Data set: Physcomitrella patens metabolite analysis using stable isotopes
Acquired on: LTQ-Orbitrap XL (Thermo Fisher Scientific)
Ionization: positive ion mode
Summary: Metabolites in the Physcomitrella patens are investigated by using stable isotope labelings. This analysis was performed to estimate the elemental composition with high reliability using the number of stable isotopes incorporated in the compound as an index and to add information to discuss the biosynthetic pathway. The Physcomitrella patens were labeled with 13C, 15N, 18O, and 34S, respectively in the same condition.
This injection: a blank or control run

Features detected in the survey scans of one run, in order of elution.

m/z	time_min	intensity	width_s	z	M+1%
158.961	0.16	4.9e5	10	-	-
141.959	0.56	2.9e5	31	-	-
154.119	0.72	3.7e5	46	-	-
195.088	0.72	3.2e5	22	-	-
158.961	0.84	4.8e5	17	-	-
182.985	0.92	6.1e5	41	-	-
158.003	0.92	2.0e5	22	-	-
195.088	1.00	3.6e5	14	-	-
186.956	1.00	3.4e5	19	-	-
141.959	1.00	2.8e5	24	-	-
186.956	1.12	3.4e5	68	-	-
158.003	1.16	2.0e5	10	-	-
154.119	1.20	3.6e5	12	-	-
158.961	1.32	4.6e5	48	-	-
158.003	1.36	2.1e5	17	-	-
154.119	1.40	3.9e5	17	-	-
154.119	1.73	3.9e5	20	-	-
158.961	1.77	3.9e5	34	-	-
158.003	1.85	2.1e5	29	-	-
154.119	1.89	4.0e5	19	-	-
195.088	2.09	4.2e5	68	-	-
182.985	2.26	4.4e5	23	-	-
154.119	2.26	4.2e5	37	-	-
250.991	2.26	2.7e4	385	-	-
141.959	2.30	2.4e5	23	-	-
158.003	2.34	2.1e5	25	-	-
171.149	2.42	1.5e5	52	-	-
158.961	2.47	2.6e5	23	-	-
195.088	2.55	4.3e5	25	-	-
182.985	2.72	3.8e5	15	-	-
186.956	2.72	2.7e5	20	-	-
158.961	2.76	2.1e5	15	-	-
195.088	2.84	4.6e5	20	-	-
586.333	2.84	7.2e4	273	1	15
176.032	2.84	2.2e4	371	-	-
158.003	2.97	1.8e5	30	-	-
141.959	3.10	2.5e5	81	-	-
154.119	3.14	3.9e5	18	-	-
154.119	3.22	4.0e5	18	-	-
171.149	3.27	1.5e5	31	-	-
